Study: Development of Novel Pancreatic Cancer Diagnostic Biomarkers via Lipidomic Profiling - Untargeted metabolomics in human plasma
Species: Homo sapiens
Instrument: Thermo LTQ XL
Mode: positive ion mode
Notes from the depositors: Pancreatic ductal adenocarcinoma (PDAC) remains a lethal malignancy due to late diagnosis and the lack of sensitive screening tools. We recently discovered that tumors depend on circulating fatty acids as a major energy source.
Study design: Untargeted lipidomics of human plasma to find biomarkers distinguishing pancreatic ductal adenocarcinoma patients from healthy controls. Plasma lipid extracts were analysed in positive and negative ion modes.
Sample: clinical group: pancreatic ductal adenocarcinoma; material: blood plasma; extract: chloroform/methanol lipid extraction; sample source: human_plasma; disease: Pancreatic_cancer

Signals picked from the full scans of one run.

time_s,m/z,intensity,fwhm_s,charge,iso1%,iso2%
23,121.122,4.5e7,46,-,-,-
24,260.193,6.1e5,4,-,-,-
32,83.046,6.1e5,3,-,-,-
60,121.122,6.3e7,9,-,-,-
63,121.122,5.8e7,7,-,-,-
67,203.052,1.1e7,7,-,-,-
67,261.130,1.8e6,2,-,-,-
68,217.104,3.6e6,6,-,-,-
68,301.140,1.5e7,10,-,-,-
69,281.171,3.3e6,13,-,-,-
70,219.026,2.9e6,8,-,-,-
70,279.218,1.4e7,9,-,-,-
70,258.213,6.0e6,9,2,36,-
71,302.143,2.7e6,10,-,-,-
71,118.086,2.2e6,12,-,-,-
72,317.114,5.1e6,10,-,-,-
72,279.720,5.1e6,9,-,-,-
72,83.046,9.4e6,10,-,-,-
74,90.976,3.9e6,9,-,-,-
74,158.963,3.0e6,8,-,-,-
74,226.951,2.6e6,8,-,-,-
74,106.950,1.7e6,4,-,-,-
74,242.925,2.0e6,5,-,-,-
76,157.083,2.2e6,14,-,-,-
77,132.101,3.9e6,14,-,-,-
77,166.086,1.3e6,3,-,-,-
87,224.185,2.9e6,5,-,-,-
87,280.162,1.4e6,7,-,-,-
87,207.158,5.8e6,5,-,-,-
87,229.140,4.5e6,7,-,-,-
87,163.132,2.9e6,6,-,-,-
90,391.229,1.7e6,2,-,-,-
90,359.203,2.0e6,4,-,-,-
96,241.154,1.4e6,3,-,-,-
98,79.075,4.7e6,110,-,-,-
98,398.240,9.1e6,19,1,20,-
102,376.258,4.4e7,14,1,22,-
102,394.288,6.1e6,18,-,-,-
104,393.285,2.7e7,18,-,-,-
104,61.064,1.4e7,152,-,-,-
113,205.074,2.1e6,89,-,-,-
115,189.097,7.5e5,21,-,-,-
118,135.101,1.3e6,78,-,-,-
119,317.172,7.6e5,3,-,-,-
123,122.125,3.6e6,115,-,-,-
124,157.083,7.8e5,15,-,-,-
125,145.017,1.7e6,92,-,-,-
132,121.122,4.8e7,66,-,-,-
132,103.111,2.2e7,152,1,7,-
134,260.237,5.2e6,7,-,-,-
140,189.096,6.5e5,4,-,-,-
147,121.122,4.0e7,4,-,-,-
149,121.122,4.4e7,88,-,-,-
162,302.143,1.1e6,43,-,-,-
166,301.215,1.3e6,3,-,-,-
168,288.289,3.6e6,9,-,-,-
171,185.117,2.0e6,7,-,-,-
172,259.190,2.5e7,7,1,15,-
172,281.171,7.1e6,7,-,-,-
172,276.216,2.5e6,6,-,-,-
176,260.236,5.5e6,6,-,-,-
177,301.140,9.4e6,22,-,-,-
177,205.085,6.0e6,52,-,-,-
178,149.023,4.6e6,51,-,-,-
180,279.158,2.6e7,53,1,17,-
183,393.310,2.7e7,6,1,24,-
183,288.289,3.2e6,7,-,-,-
186,290.283,7.5e6,7,-,-,-
187,291.287,1.5e6,3,-,-,-
195,288.224,8.0e6,6,-,-,-
195,305.251,4.6e6,6,-,-,-
196,199.169,6.2e7,6,1,14,-
196,111.116,1.5e7,6,-,-,-
196,287.221,4.6e7,6,-,-,-
196,304.248,2.6e7,6,-,-,-
196,309.203,1.8e7,7,1,16,-
202,122.125,2.6e6,50,-,-,-
208,468.307,1.8e6,4,-,-,-
216,494.323,4.6e6,4,1,25,-
220,228.231,1.0e6,2,-,-,-
223,568.338,1.3e6,3,-,-,-
224,544.338,3.6e6,5,1,28,-
224,316.320,2.1e6,11,-,-,-
227,520.338,1.3e7,5,1,26,-
228,303.231,4.4e6,4,-,-,-
232,214.252,1.5e6,8,-,-,-
233,288.268,2.4e6,5,-,-,-
233,327.231,2.1e6,3,-,-,-
233,344.257,2.0e6,3,-,-,-
235,546.354,1.1e6,3,-,-,-
237,518.319,9.8e5,7,-,-,-
238,496.337,3.7e7,6,1,26,4
242,280.249,1.8e6,3,-,-,-
243,230.247,5.1e6,19,-,-,-
244,522.353,1.6e7,4,1,26,-
247,318.314,2.1e6,10,-,-,-
248,316.320,2.4e6,8,-,-,-
249,480.343,2.7e6,4,-,-,-
250,256.262,1.5e7,4,1,18,-
250,149.023,2.5e6,20,-,-,-
252,325.309,5.7e6,13,1,23,-
252,343.319,3.7e6,9,-,-,-
252,301.140,3.0e6,19,-,-,-
252,279.158,1.4e7,23,1,17,-
252,510.354,1.9e6,2,-,-,-
254,482.360,4.2e6,4,-,-,-
256,282.278,2.7e7,5,1,20,-
256,304.260,2.5e6,2,-,-,-
256,205.085,2.9e6,23,-,-,-
257,270.278,3.0e6,4,-,-,-
257,228.232,1.8e7,4,1,15,-
259,341.267,3.2e6,4,-,-,-
261,284.294,1.4e6,3,-,-,-
261,283.274,4.7e6,3,-,-,-
261,199.168,1.1e6,18,-,-,-
262,374.325,1.6e6,3,-,-,-
263,546.351,2.6e6,3,-,-,-
265,524.368,1.2e7,6,1,27,-
266,104.114,6.3e5,3,-,-,-
269,298.309,1.1e7,3,1,20,-
269,325.309,8.7e5,4,-,-,-
271,242.247,4.8e6,4,-,-,-
272,270.278,1.6e7,4,1,18,-
273,324.325,1.1e6,2,-,-,-
277,413.265,4.0e6,8,-,-,-
278,284.294,7.3e6,3,1,20,-
278,424.340,1.4e6,9,-,-,-
279,391.283,2.6e7,7,1,26,-
280,149.023,3.7e6,19,-,-,-
281,473.316,3.2e6,4,-,-,-
282,310.310,6.8e6,3,-,-,-
282,371.315,4.4e6,5,-,-,-
282,510.390,3.0e6,3,-,-,-
283,312.325,4.9e6,4,-,-,-
284,298.309,2.3e6,4,-,-,-
285,256.262,4.6e7,5,1,18,-
286,325.309,6.7e5,2,-,-,-
289,336.325,2.0e6,3,-,-,-
289,301.140,1.9e6,13,-,-,-
289,199.168,7.5e5,20,-,-,-
289,244.262,5.9e5,3,-,-,-
290,311.304,4.9e6,4,1,19,-
292,282.278,7.5e5,12,-,-,-
292,287.221,4.6e5,2,-,-,-
293,325.309,6.3e5,8,-,-,-
295,104.115,4.2e5,3,-,-,-
297,326.340,1.3e7,4,1,23,-
299,104.114,4.4e5,3,-,-,-
300,270.278,3.6e6,3,-,-,-
301,298.309,1.2e7,4,1,20,-
302,352.356,8.1e5,4,-,-,-
303,312.325,1.1e6,4,-,-,-
303,340.356,6.8e5,3,-,-,-
303,282.278,4.5e5,2,-,-,-
305,401.340,5.0e5,2,-,-,-
308,338.341,2.8e7,5,1,25,-
308,457.340,1.0e6,4,-,-,-
309,435.358,1.5e7,5,1,27,-
309,360.322,2.0e6,5,-,-,-
309,323.234,1.4e6,4,-,-,-
309,98.984,9.5e5,2,-,-,-
312,407.384,1.8e6,15,-,-,-
313,340.356,5.1e6,4,1,22,-
315,366.321,1.2e6,4,-,-,-
315,391.283,9.7e5,30,-,-,-
316,445.366,1.1e6,3,-,-,-
316,284.294,3.6e7,6,1,20,2
320,298.309,1.7e6,5,-,-,-
320,199.168,6.7e5,58,-,-,-
320,340.320,8.7e5,6,-,-,-
324,135.101,4.8e5,15,-,-,-
325,287.221,5.6e5,13,-,-,-
325,122.125,8.9e5,66,-,-,-
331,308.293,2.7e6,3,-,-,-
331,301.140,2.7e6,36,-,-,-
331,400.341,1.6e6,14,-,-,-
331,281.171,5.0e5,10,-,-,-
331,298.309,5.9e5,2,-,-,-
335,431.350,3.3e6,4,1,28,-
335,429.371,3.5e6,5,1,29,-
337,242.283,7.0e6,14,1,17,-
337,340.356,1.2e6,4,-,-,-
340,366.372,9.3e5,3,-,-,-
340,536.430,5.7e5,8,-,-,-
343,675.542,1.3e6,5,1,39,-
346,259.281,3.4e6,29,-,-,-
350,442.352,2.1e6,6,1,25,-
350,312.325,4.8e5,2,-,-,-
350,701.556,1.2e6,6,1,44,-
355,258.278,1.9e7,29,-,-,-
356,536.429,6.9e5,13,-,-,-
356,135.101,4.2e5,32,-,-,-
356,426.356,8.9e5,17,-,-,-
356,391.283,5.0e5,13,-,-,-
356,287.220,4.1e5,20,-,-,-
356,209.051,3.5e5,18,-,-,-
360,689.557,4.3e5,4,-,-,-
362,368.351,4.8e5,7,-,-,-
364,260.192,2.7e5,9,-,-,-
368,780.551,4.4e5,5,-,-,-
369,195.035,2.2e5,5,-,-,-
370,281.171,2.5e5,3,-,-,-
372,104.115,3.3e5,13,-,-,-
374,663.451,5.7e5,6,1,44,-
376,703.572,2.8e6,6,1,41,8
381,806.566,4.5e5,6,1,46,-
385,379.353,2.4e6,6,1,22,-
385,732.552,2.1e5,4,-,-,-
387,782.567,7.3e5,6,1,46,-
394,760.573,1.1e5,7,-,-,-
394,758.566,9.5e5,9,-,-,-
397,759.570,4.6e5,9,-,-,-
403,209.051,1.8e5,11,-,-,-
403,258.278,2.0e6,8,1,18,-
403,280.161,3.2e5,8,-,-,-
403,199.168,2.5e5,14,-,-,-
404,429.371,4.1e5,5,-,-,-
405,121.122,7.2e6,32,-,-,-
410,452.481,3.7e5,5,-,-,-
412,784.582,1.3e6,7,1,45,-
413,810.597,4.1e5,5,-,-,-
414,369.350,3.2e6,4,1,27,-
414,742.572,7.1e5,5,1,50,-
414,718.571,2.2e5,2,-,-,-
415,61.064,3.2e6,10,-,-,-
416,768.587,1.6e6,5,1,51,-
417,391.283,2.4e5,2,-,-,-
418,149.023,6.5e5,4,-,-,-
418,794.603,4.4e5,4,1,48,-
419,279.158,2.8e6,6,1,15,-
419,301.140,7.2e5,4,-,-,-
419,205.085,5.6e5,6,-,-,-
421,731.604,3.4e5,5,-,-,-
421,734.567,1.9e5,4,-,-,-
426,760.583,9.4e5,8,1,43,11
434,810.598,5.7e5,7,1,48,-
436,260.192,1.2e5,6,-,-,-
439,786.598,8.4e5,12,1,47,12
450,301.140,2.0e6,7,1,16,-
450,259.281,4.7e5,10,-,-,-
450,272.294,5.2e5,9,-,-,-
450,391.283,4.7e5,6,-,-,-
450,281.171,4.0e5,8,-,-,-
450,287.220,3.3e5,10,-,-,-
455,421.399,2.6e5,5,-,-,-
456,812.614,4.4e5,9,1,54,-
462,480.512,4.5e6,8,1,35,-
464,135.101,3.9e5,45,-,-,-
464,287.221,3.7e5,21,-,-,-
464,260.193,3.5e5,19,-,-,-
466,149.023,1.3e6,18,-,-,-
466,391.283,5.5e5,14,-,-,-
466,199.168,4.7e5,35,-,-,-
466,280.161,1.2e6,17,-,-,-
468,259.281,4.6e5,17,-,-,-
468,796.619,3.8e5,3,-,-,-
469,281.171,3.6e5,9,-,-,-
474,759.636,4.0e5,6,-,-,-
477,494.528,2.5e5,6,-,-,-
477,104.115,2.0e5,7,-,-,-
482,788.615,4.7e5,9,1,51,-
488,811.666,3.5e5,7,-,-,-
491,494.528,4.9e5,7,-,-,-
493,271.318,1.2e6,14,-,-,-
493,302.143,4.7e5,17,-,-,-
495,270.315,6.1e6,14,-,-,-
503,205.085,1.7e6,46,-,-,-
503,280.161,1.4e6,47,-,-,-
503,564.460,8.4e5,38,-,-,-
503,391.283,6.3e5,42,-,-,-
506,122.125,4.4e5,2,-,-,-
507,286.309,1.9e7,41,1,19,-
508,279.158,8.1e6,47,-,-,-
522,508.543,6.3e6,10,1,38,-
524,259.281,6.9e5,15,-,-,-
527,149.023,1.5e6,47,-,-,-
530,258.278,3.9e6,48,-,-,-
533,301.140,4.9e6,27,1,16,-
534,281.171,1.0e6,27,-,-,-
534,309.203,4.3e5,6,-,-,-
540,463.446,8.0e6,9,1,28,3
544,813.683,5.1e5,11,1,50,-
544,787.665,2.4e5,5,-,-,-
549,135.101,3.7e5,11,-,-,-
549,260.192,3.2e5,3,-,-,-
552,122.125,4.4e5,18,-,-,-
553,199.169,4.2e5,17,-,-,-
571,369.350,5.3e5,14,-,-,-
575,199.168,4.2e5,7,-,-,-
579,122.125,4.1e5,6,-,-,-
601,536.574,3.0e6,12,1,41,-
612,199.168,4.1e5,3,-,-,-
620,122.125,4.1e5,9,-,-,-
635,122.125,3.9e5,4,-,-,-
641,258.278,5.0e6,105,1,18,-
650,122.125,4.7e5,3,-,-,-
658,122.125,4.7e5,38,-,-,-
663,135.101,3.6e5,7,-,-,-
696,185.092,4.1e5,11,-,-,-
698,122.125,4.3e5,3,-,-,-
704,122.125,3.7e5,4,-,-,-
708,199.169,4.2e5,90,-,-,-
713,286.309,1.0e7,208,-,-,-
718,287.313,2.0e6,208,-,-,-
751,122.125,3.6e5,7,-,-,-
759,367.335,1.1e6,15,-,-,-
759,369.350,4.4e5,8,-,-,-
765,122.125,3.9e5,12,-,-,-
776,135.101,3.6e5,6,-,-,-
778,413.265,3.8e5,11,-,-,-
779,304.247,3.6e5,15,-,-,-
784,209.051,8.8e5,493,-,-,-
784,83.046,6.3e5,228,-,-,-
784,122.125,3.8e5,7,-,-,-
791,122.125,3.7e5,7,-,-,-
791,304.247,3.6e5,23,-,-,-
791,413.265,3.4e5,6,-,-,-
801,413.265,3.1e5,8,-,-,-
808,413.265,3.7e5,5,-,-,-
809,533.525,1.7e6,15,-,-,-
811,534.528,5.3e5,12,-,-,-
815,304.247,3.7e5,11,-,-,-
851,122.125,4.7e5,129,-,-,-
860,304.247,3.5e5,10,-,-,-
871,280.161,1.7e6,492,-,-,-
875,199.169,4.5e5,269,-,-,-
882,304.247,4.3e5,51,-,-,-
883,259.190,2.5e6,511,1,14,-
884,279.158,1.0e7,494,-,-,-
885,413.265,4.7e5,96,-,-,-
888,205.085,2.0e6,494,-,-,-
890,260.193,3.6e5,4,-,-,-
898,391.283,8.6e5,276,-,-,-
900,171.098,4.0e5,10,-,-,-
904,260.193,3.5e5,8,-,-,-
917,260.192,3.4e5,10,-,-,-
917,171.098,3.2e5,9,-,-,-
936,369.350,6.8e5,39,-,-,-
949,260.192,3.1e5,3,-,-,-
968,413.265,5.3e5,81,-,-,-
968,185.092,4.8e5,328,-,-,-
968,287.220,4.8e5,260,-,-,-
979,304.247,4.0e5,64,-,-,-
979,149.023,2.1e6,490,-,-,-
981,122.125,3.7e5,4,-,-,-
1011,304.247,3.3e5,7,-,-,-
1032,301.140,1.2e7,106,1,16,-
1032,281.171,2.2e6,122,-,-,-
1032,309.203,8.6e5,107,-,-,-
1036,195.035,5.8e5,18,-,-,-
1040,467.537,6.9e5,9,-,-,-
1043,466.533,2.0e6,12,-,-,-
1051,226.951,2.9e6,9,-,-,-
1051,158.963,2.4e6,9,-,-,-
1051,118.122,7.3e5,6,-,-,-
1052,83.046,3.8e6,12,-,-,-
1052,90.976,2.1e6,8,-,-,-
1052,157.083,1.4e6,22,-,-,-
1054,104.115,7.9e5,18,-,-,-
1060,205.074,3.0e7,10,1,7,-
1060,145.017,2.4e7,10,-,-,-
1060,161.065,6.6e6,8,-,-,-
1060,259.023,3.1e6,2,-,-,-
1060,177.043,2.7e6,10,-,-,-
1060,303.077,1.6e6,2,-,-,-
1060,189.097,3.4e7,8,1,10,14
1060,129.039,7.6e6,8,-,-,-
1060,191.022,4.5e6,6,-,-,-
1060,274.974,1.7e6,7,-,-,-
1060,147.050,1.4e6,3,-,-,-
1080,121.122,4.1e7,31,-,-,-
1084,62.068,5.7e5,4,-,-,-
1090,199.168,6.0e5,4,-,-,-
1091,121.122,4.6e7,11,-,-,-
1098,121.122,4.6e7,68,-,-,-
1098,83.046,7.7e5,62,-,-,-
1106,316.308,1.0e6,38,-,-,-
1107,199.168,5.4e5,4,-,-,-
1128,199.168,6.2e5,6,-,-,-
1132,83.046,6.5e5,4,-,-,-
1146,83.046,6.2e5,13,-,-,-
1170,83.046,6.1e5,9,-,-,-
1194,121.122,4.3e7,13,-,-,-
